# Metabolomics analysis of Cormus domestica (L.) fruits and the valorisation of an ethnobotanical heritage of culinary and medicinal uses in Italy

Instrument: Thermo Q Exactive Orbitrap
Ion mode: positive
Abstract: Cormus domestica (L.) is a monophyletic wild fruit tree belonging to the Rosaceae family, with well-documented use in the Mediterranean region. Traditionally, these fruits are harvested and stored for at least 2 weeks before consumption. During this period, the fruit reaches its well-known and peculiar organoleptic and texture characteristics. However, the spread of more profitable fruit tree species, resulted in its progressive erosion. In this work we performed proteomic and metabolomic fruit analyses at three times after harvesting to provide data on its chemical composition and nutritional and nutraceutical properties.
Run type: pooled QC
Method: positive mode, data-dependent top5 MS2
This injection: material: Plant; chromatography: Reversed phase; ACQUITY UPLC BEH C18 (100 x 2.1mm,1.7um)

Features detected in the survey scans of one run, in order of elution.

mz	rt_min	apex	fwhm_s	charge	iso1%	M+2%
367.100	3.88	5.5e6	4	1	15	-
362.144	3.88	4.2e6	3	1	16	-
323.110	3.88	2.9e6	6	1	15	-
127.075	3.88	2.3e6	5	-	-	-
265.105	3.88	2.0e6	10	-	-	-
209.153	3.88	1.4e6	4	-	-	-
162.991	3.88	1.2e6	87	-	-	-
123.044	3.88	8.6e5	11	-	-	-
359.168	3.88	6.2e5	6	-	-	-
391.100	3.89	4.3e6	4	1	21	-
281.136	3.89	3.3e6	6	1	13	-
185.117	3.89	1.4e6	7	-	-	-
99.080	3.89	1.3e6	21	-	-	-
206.139	3.89	1.2e6	4	-	-	-
209.081	3.89	1.1e6	4	-	-	-
168.065	3.89	1.1e6	4	-	-	-
234.170	3.89	9.2e5	3	-	-	-
203.128	3.89	8.9e5	11	-	-	-
189.112	3.89	7.9e5	3	-	-	-
235.094	3.91	6.6e6	4	1	12	-
225.109	3.91	4.1e6	7	1	11	-
250.180	3.91	4.1e6	3	1	17	-
213.112	3.91	2.9e6	4	-	-	-
258.170	3.91	2.5e6	4	-	-	-
167.107	3.91	1.3e6	14	-	-	-
149.023	3.91	1.3e6	6	-	-	-
169.047	3.91	8.5e5	6	-	-	-
257.099	3.92	1.1e6	4	-	-	-
207.063	3.92	9.9e5	4	-	-	-
299.147	3.92	9.5e5	4	-	-	-
237.073	3.92	6.0e5	6	-	-	-
227.128	3.93	4.5e6	3	-	-	-
290.196	3.93	2.3e6	4	-	-	-
288.180	3.93	6.5e5	13	-	-	-
301.126	3.93	5.9e5	9	-	-	-
295.115	3.95	1.6e6	4	-	-	-
285.131	3.95	1.1e6	7	-	-	-
146.154	3.95	6.7e5	6	-	-	-
304.212	3.95	5.6e5	6	-	-	-
181.049	3.96	2.1e6	5	-	-	-
135.044	3.96	2.0e6	4	-	-	-
125.060	3.96	1.9e6	6	-	-	-
281.147	3.96	1.6e6	4	-	-	-
439.055	3.96	1.2e6	4	-	-	-
290.160	3.96	1.2e6	4	-	-	-
239.125	3.96	1.0e6	4	-	-	-
333.116	3.96	1.0e6	5	-	-	-
318.191	3.96	9.4e5	4	-	-	-
201.160	3.96	6.8e5	3	-	-	-
455.027	3.96	6.8e5	3	-	-	-
260.149	3.96	6.5e5	11	-	-	-
454.019	3.96	6.5e5	4	-	-	-
393.058	3.96	6.3e5	3	-	-	-
387.162	3.98	3.1e6	3	-	-	-
353.087	3.98	2.8e6	4	-	-	-
362.181	3.98	2.3e6	3	-	-	-
174.112	3.98	1.8e6	3	-	-	-
156.102	3.98	1.6e6	4	-	-	-
375.069	3.98	1.6e6	4	-	-	-
357.152	3.98	1.3e6	3	-	-	-
241.104	3.98	9.6e5	8	-	-	-
267.084	3.98	8.8e5	6	-	-	-
197.115	3.98	8.1e5	5	-	-	-
128.107	3.98	7.8e5	4	-	-	-
188.128	3.98	7.4e5	5	-	-	-
371.098	3.98	6.2e5	4	-	-	-
239.089	3.99	3.4e6	4	-	-	-
234.133	3.99	1.0e6	3	-	-	-
369.115	4.00	3.0e6	3	-	-	-
347.134	4.00	2.8e6	3	-	-	-
165.055	4.00	2.4e6	4	-	-	-
147.044	4.00	2.3e6	4	-	-	-
179.070	4.00	1.9e6	5	-	-	-
300.202	4.00	1.8e6	4	-	-	-
323.110	4.00	1.6e6	4	-	-	-
283.175	4.00	1.6e6	4	-	-	-
213.074	4.00	7.0e5	7	-	-	-
305.157	4.02	5.5e6	4	1	13	-
313.162	4.02	3.5e6	3	-	-	-
281.100	4.02	2.0e6	5	-	-	-
319.136	4.02	2.0e6	6	-	-	-
124.076	4.02	1.8e6	3	-	-	-
248.560	4.02	1.4e6	3	-	-	-
433.168	4.02	9.1e5	5	-	-	-
496.121	4.02	6.3e5	3	-	-	-
290.196	4.03	3.0e6	3	-	-	-
262.165	4.03	2.1e6	9	1	13	-
245.138	4.03	2.0e6	3	-	-	-
199.057	4.03	1.2e6	4	-	-	-
220.118	4.03	5.9e5	6	-	-	-
450.197	4.04	5.6e6	4	1	19	-
365.121	4.04	1.6e6	3	-	-	-
163.075	4.04	1.3e6	4	-	-	-
131.049	4.04	8.1e5	3	-	-	-
360.165	4.04	6.7e5	3	-	-	-
195.099	4.06	2.5e6	5	-	-	-
395.131	4.06	1.9e6	3	-	-	-
158.096	4.07	3.9e6	4	-	-	-
307.092	4.07	2.9e6	4	-	-	-
214.086	4.07	1.8e6	3	1	24	-
329.074	4.07	1.3e6	4	-	-	-
279.084	4.07	1.2e6	5	-	-	-
453.100	4.07	9.9e5	3	-	-	-
271.151	4.07	9.2e5	3	-	-	-
357.118	4.07	7.3e5	3	-	-	-
299.146	4.07	7.2e5	11	-	-	-
409.110	4.08	2.8e6	4	-	-	-
225.075	4.08	2.7e6	4	-	-	-
207.065	4.08	1.7e6	4	-	-	-
127.075	4.08	1.2e6	9	-	-	-
131.070	4.08	1.1e6	4	-	-	-
177.112	4.08	9.5e5	3	-	-	-
343.136	4.08	8.7e5	3	-	-	-
547.144	4.08	8.6e5	3	-	-	-
729.164	4.08	7.6e5	3	-	-	-
497.107	4.08	6.4e5	3	-	-	-
707.182	4.08	6.0e5	3	-	-	-
281.136	4.10	4.1e6	3	-	-	-
237.110	4.10	1.9e6	5	-	-	-
309.131	4.10	1.8e6	11	-	-	-
229.141	4.10	8.2e5	4	-	-	-
241.143	4.10	6.4e5	3	-	-	-
313.162	4.11	5.1e6	5	1	15	-
519.205	4.11	8.7e5	3	-	-	-
324.105	4.12	1.1e6	3	-	-	-
501.158	4.12	7.7e5	3	-	-	-
302.123	4.12	7.6e5	5	-	-	-
182.115	4.12	7.1e5	3	-	-	-
327.141	4.12	6.1e5	7	-	-	-
391.157	4.14	2.0e6	3	-	-	-
381.115	4.14	1.9e6	3	-	-	-
329.157	4.14	1.8e6	7	1	14	-
291.180	4.14	8.9e5	7	-	-	-
386.202	4.14	7.9e5	3	-	-	-
376.160	4.14	7.2e5	3	-	-	-
867.213	4.15	7.3e5	4	-	-	-
288.180	4.15	6.3e5	4	-	-	-
317.121	4.17	5.2e6	4	-	-	-
134.996	4.17	4.3e6	10	-	-	-
265.105	4.17	3.8e6	4	-	-	-
307.079	4.17	2.5e6	4	-	-	-
341.157	4.17	1.6e6	3	-	-	-
171.099	4.17	1.4e6	11	-	-	-
312.165	4.17	1.4e6	3	-	-	-
260.149	4.17	1.1e6	4	-	-	-
147.044	4.17	8.1e5	6	-	-	-
123.080	4.18	3.4e6	5	-	-	-
262.201	4.18	2.8e6	3	-	-	-
186.112	4.18	2.3e6	3	-	-	-
214.144	4.18	1.8e6	4	-	-	-
307.092	4.19	2.8e6	4	-	-	-
290.196	4.19	2.4e6	3	-	-	-
395.095	4.19	2.3e6	4	-	-	-
295.115	4.19	1.9e6	4	-	-	-
262.165	4.19	1.4e6	3	-	-	-
329.074	4.19	1.1e6	4	-	-	-
283.094	4.19	7.6e5	3	-	-	-
290.160	4.19	6.3e5	3	-	-	-
367.196	4.19	6.3e5	3	-	-	-
155.070	4.19	5.6e5	8	-	-	-
195.065	4.21	7.0e6	4	-	-	-
185.114	4.21	6.6e6	4	1	8	-
188.128	4.21	4.8e6	3	-	-	-
216.159	4.21	4.1e6	4	-	-	-
125.096	4.21	4.0e6	4	-	-	-
271.115	4.21	2.8e6	6	1	12	-
109.101	4.21	2.6e6	8	-	-	-
339.275	4.21	1.7e6	3	-	-	-
269.065	4.21	1.3e6	4	-	-	-
181.050	4.21	1.3e6	4	-	-	-
385.281	4.21	1.3e6	3	-	-	-
127.112	4.21	8.3e5	9	-	-	-
304.175	4.21	5.9e5	6	-	-	-
225.109	4.22	2.2e6	5	-	-	-
183.062	4.22	1.3e6	4	-	-	-
281.099	4.22	1.1e6	6	-	-	-
289.032	4.22	9.4e5	3	-	-	-
145.122	4.22	6.0e5	8	-	-	-
293.099	4.23	3.1e6	4	-	-	-
218.175	4.23	2.5e6	3	-	-	-
288.144	4.23	1.2e6	3	-	-	-
213.110	4.23	1.1e6	12	-	-	-
273.131	4.23	1.0e6	4	-	-	-
234.170	4.23	9.9e5	3	-	-	-
177.054	4.23	9.7e5	6	-	-	-
189.112	4.23	8.1e5	3	-	-	-
271.151	4.23	7.0e5	5	-	-	-
159.101	4.23	5.8e5	4	-	-	-
297.131	4.25	1.8e6	5	-	-	-
397.147	4.25	1.3e6	3	-	-	-
144.982	4.25	9.5e5	33	-	-	-
387.162	4.25	6.0e5	6	-	-	-
187.133	4.26	6.1e6	4	1	11	-
169.122	4.26	2.9e6	4	-	-	-
313.068	4.26	2.6e6	3	-	-	-
139.039	4.26	1.6e6	6	-	-	-
205.143	4.26	1.4e6	4	-	-	-
207.063	4.26	1.3e6	3	-	-	-
157.122	4.26	7.6e5	8	-	-	-
597.181	4.26	7.5e5	3	-	-	-
318.095	4.27	4.8e6	3	-	-	-
317.121	4.27	3.3e6	4	-	-	-
313.139	4.27	3.0e6	3	-	-	-
278.160	4.27	1.4e6	4	-	-	-
149.117	4.27	1.0e6	5	-	-	-
306.191	4.27	1.0e6	4	-	-	-
312.165	4.27	9.4e5	3	-	-	-
299.146	4.27	8.7e5	4	-	-	-
115.039	4.29	2.4e6	6	-	-	-
371.167	4.29	1.0e6	5	-	-	-
133.065	4.29	6.9e5	5	-	-	-
123.044	4.30	3.5e6	4	-	-	-
360.165	4.30	2.5e6	4	-	-	-
163.075	4.30	1.6e6	4	-	-	-
165.091	4.30	9.9e5	5	-	-	-
473.105	4.31	6.5e6	4	1	24	-
271.060	4.31	3.3e6	4	-	-	-
253.141	4.31	2.6e6	3	-	-	-
239.125	4.31	1.8e6	3	-	-	-
451.123	4.31	1.5e6	4	-	-	-
243.065	4.31	1.0e6	3	-	-	-
371.098	4.31	5.7e5	7	-	-	-
225.109	4.33	5.8e6	3	-	-	-
171.102	4.33	5.6e6	3	-	-	-
125.096	4.33	4.3e6	3	-	-	-
216.159	4.33	3.2e6	3	-	-	-
188.128	4.33	2.8e6	3	-	-	-
235.094	4.33	2.3e6	3	-	-	-
155.070	4.33	1.6e6	5	-	-	-
185.117	4.33	1.3e6	5	-	-	-
220.154	4.33	1.2e6	3	-	-	-
395.095	4.33	8.3e5	3	-	-	-
230.139	4.33	6.4e5	5	-	-	-
248.186	4.33	6.1e5	3	-	-	-
199.094	4.34	2.5e6	4	-	-	-
127.075	4.34	1.7e6	13	-	-	-
219.063	4.34	1.1e6	3	-	-	-
237.073	4.34	9.2e5	8	-	-	-
403.157	4.34	9.2e5	7	-	-	-
265.105	4.35	3.6e6	5	1	14	-
277.152	4.35	1.6e6	3	-	-	-
377.142	4.35	1.1e6	7	-	-	-
260.149	4.35	9.3e5	5	-	-	-
284.118	4.35	7.6e5	4	-	-	-
349.183	4.37	6.2e6	3	1	16	-
187.133	4.37	5.0e6	3	-	-	-
290.160	4.37	2.9e6	4	1	16	-
309.131	4.37	2.2e6	6	1	16	-
344.228	4.37	1.8e6	3	-	-	-
363.162	4.37	1.6e6	4	-	-	-
273.133	4.37	1.3e6	5	-	-	-
327.201	4.37	1.3e6	3	-	-	-
185.081	4.37	1.2e6	4	-	-	-
351.141	4.37	9.1e5	3	-	-	-
272.118	4.37	6.7e5	4	-	-	-
248.149	4.37	5.9e5	5	-	-	-
311.089	4.37	5.6e5	7	-	-	-
331.102	4.38	4.7e6	3	1	15	-
281.136	4.38	4.5e6	4	-	-	-
436.217	4.38	2.0e6	4	-	-	-
353.084	4.38	1.9e6	3	-	-	-
318.191	4.38	1.7e6	4	-	-	-
347.131	4.38	9.3e5	3	-	-	-
276.180	4.38	6.8e5	6	-	-	-
253.104	4.40	4.5e6	6	1	12	-
239.089	4.40	3.6e6	10	1	12	-
183.102	4.40	3.3e6	20	1	10	-
163.039	4.40	2.8e6	6	1	9	-
165.090	4.40	2.0e6	7	1	13	-
137.060	4.40	2.0e6	7	-	-	-
377.084	4.40	1.2e6	3	-	-	-
290.196	4.41	2.3e6	3	-	-	-
262.165	4.41	2.2e6	4	-	-	-
245.138	4.41	1.8e6	4	-	-	-
234.133	4.41	1.3e6	7	-	-	-
257.099	4.41	6.8e5	6	-	-	-
287.147	4.41	5.9e5	10	-	-	-
127.112	4.42	2.6e6	3	-	-	-
145.122	4.42	2.1e6	3	-	-	-
195.099	4.42	1.6e6	7	-	-	-
129.091	4.42	1.3e6	20	-	-	-
337.092	4.44	2.4e6	3	-	-	-
359.074	4.44	1.6e6	3	-	-	-
158.096	4.44	1.4e6	4	-	-	-
136.989	4.45	2.3e6	198	-	-	-
147.044	4.45	2.0e6	4	-	-	-
239.125	4.45	2.0e6	4	-	-	-
245.186	4.45	1.5e6	3	-	-	-
355.102	4.45	1.1e6	7	-	-	-
229.104	4.45	1.0e6	4	-	-	-
271.152	4.45	7.6e5	5	-	-	-
241.104	4.45	7.4e5	11	-	-	-
293.147	4.46	1.3e6	5	-	-	-
339.107	4.46	1.0e6	6	-	-	-
249.112	4.46	9.4e5	3	-	-	-
325.173	4.46	7.1e5	5	-	-	-
221.057	4.46	6.1e5	3	-	-	-
205.083	4.48	4.2e6	4	-	-	-
373.183	4.48	2.4e6	4	-	-	-
115.039	4.48	2.4e6	21	-	-	-
297.131	4.48	2.2e6	6	1	15	-
165.091	4.48	1.9e6	9	-	-	-
228.159	4.48	8.9e5	3	-	-	-
346.150	4.49	3.4e6	3	-	-	-
225.109	4.49	2.5e6	5	-	-	-
387.162	4.49	6.2e5	6	-	-	-
211.094	4.50	6.7e6	4	1	9	-
155.107	4.50	1.7e6	22	-	-	-
341.157	4.50	1.7e6	7	-	-	-
213.110	4.50	1.2e6	6	-	-	-
403.157	4.50	1.1e6	3	-	-	-
281.100	4.52	2.5e6	4	-	-	-
435.184	4.52	1.7e6	3	-	-	-
389.178	4.53	5.7e6	4	1	18	-
264.196	4.53	4.1e6	3	-	-	-
183.063	4.53	1.9e6	4	-	-	-
367.136	4.53	1.1e6	4	-	-	-
367.196	4.53	5.8e5	4	-	-	-
207.099	4.55	6.7e6	8	1	11	-
193.050	4.55	2.8e6	4	-	-	-
291.120	4.55	1.9e6	4	-	-	-
123.044	4.55	1.3e6	7	-	-	-
359.074	4.55	1.3e6	3	-	-	-
228.086	4.55	1.2e6	3	-	-	-
371.167	4.55	1.1e6	11	-	-	-
167.107	4.56	2.7e6	20	-	-	-
185.115	4.56	2.6e6	3	1	12	-
255.120	4.56	2.5e6	5	-	-	-
337.092	4.56	2.1e6	3	-	-	-
294.191	4.56	2.0e6	4	-	-	-
139.112	4.56	1.9e6	14	-	-	-
233.042	4.56	1.8e6	4	-	-	-
163.039	4.56	1.5e6	4	-	-	-
127.112	4.56	1.3e6	5	-	-	-
287.089	4.56	1.1e6	4	-	-	-
197.078	4.56	9.5e5	5	-	-	-
197.117	4.56	9.3e5	5	-	-	-
189.112	4.56	8.4e5	4	-	-	-
299.110	4.56	6.4e5	5	-	-	-
145.122	4.56	5.9e5	4	-	-	-
261.112	4.57	5.4e6	3	-	-	-
153.127	4.57	5.3e6	4	-	-	-
278.160	4.57	2.9e6	5	1	13	-
362.241	4.57	2.7e6	4	-	-	-
319.115	4.57	2.7e6	4	-	-	-
521.220	4.57	2.4e6	3	-	-	-
299.089	4.57	1.1e6	6	-	-	-
306.191	4.59	2.6e6	5	1	13	-
115.075	4.59	2.6e6	7	-	-	-
340.259	4.59	1.0e6	3	-	-	-
243.123	4.59	7.7e5	6	-	-	-
201.112	4.60	8.8e5	6	-	-	-
230.175	4.60	6.6e5	8	-	-	-
202.144	4.60	6.4e5	8	-	-	-
134.996	4.61	4.7e6	33	-	-	-
279.121	4.61	2.2e6	6	1	15	-
185.117	4.61	1.7e6	13	-	-	-
385.147	4.61	1.3e6	4	-	-	-
128.143	4.61	8.8e5	6	-	-	-
258.134	4.61	5.8e5	5	-	-	-
146.154	4.63	5.3e6	4	-	-	-
127.075	4.63	1.4e6	13	-	-	-
345.152	4.63	1.2e6	5	-	-	-
123.117	4.64	7.0e6	20	1	9	-
295.115	4.64	5.9e6	3	-	-	-
375.126	4.64	4.3e6	4	-	-	-
159.101	4.64	3.9e6	4	-	-	-
177.112	4.64	2.4e6	4	-	-	-
370.171	4.64	1.7e6	4	-	-	-
290.160	4.64	1.3e6	3	-	-	-
335.134	4.64	9.6e5	4	-	-	-
153.054	4.64	6.7e5	6	-	-	-
193.143	4.64	5.7e5	10	-	-	-
329.157	4.65	6.9e6	4	1	14	-
169.122	4.65	4.5e6	17	1	10	-
225.148	4.65	2.0e6	3	-	-	-
149.096	4.65	1.7e6	4	-	-	-
135.117	4.65	1.6e6	4	-	-	-
250.201	4.65	1.4e6	3	-	-	-
435.184	4.65	1.2e6	3	-	-	-
163.112	4.65	1.1e6	4	-	-	-
161.132	4.65	1.1e6	3	-	-	-
189.127	4.65	1.0e6	4	-	-	-
169.050	4.65	9.7e5	5	-	-	-
157.122	4.65	7.5e5	8	-	-	-
119.085	4.65	7.3e5	6	-	-	-
95.085	4.65	7.0e5	24	-	-	-
352.233	4.65	5.9e5	3	-	-	-
393.209	4.67	5.3e6	4	1	17	-
387.201	4.67	4.5e6	4	1	22	-
388.254	4.67	2.7e6	3	-	-	-
469.168	4.67	2.4e6	3	1	25	-
183.065	4.67	2.2e6	3	-	-	-
464.213	4.67	1.5e6	2	-	-	-
415.194	4.67	5.7e5	7	-	-	-
294.191	4.68	3.6e6	4	1	16	-
255.120	4.68	2.8e6	5	-	-	-
278.160	4.68	2.7e6	3	-	-	-
306.191	4.68	2.5e6	3	-	-	-
407.189	4.68	1.7e6	3	-	-	-
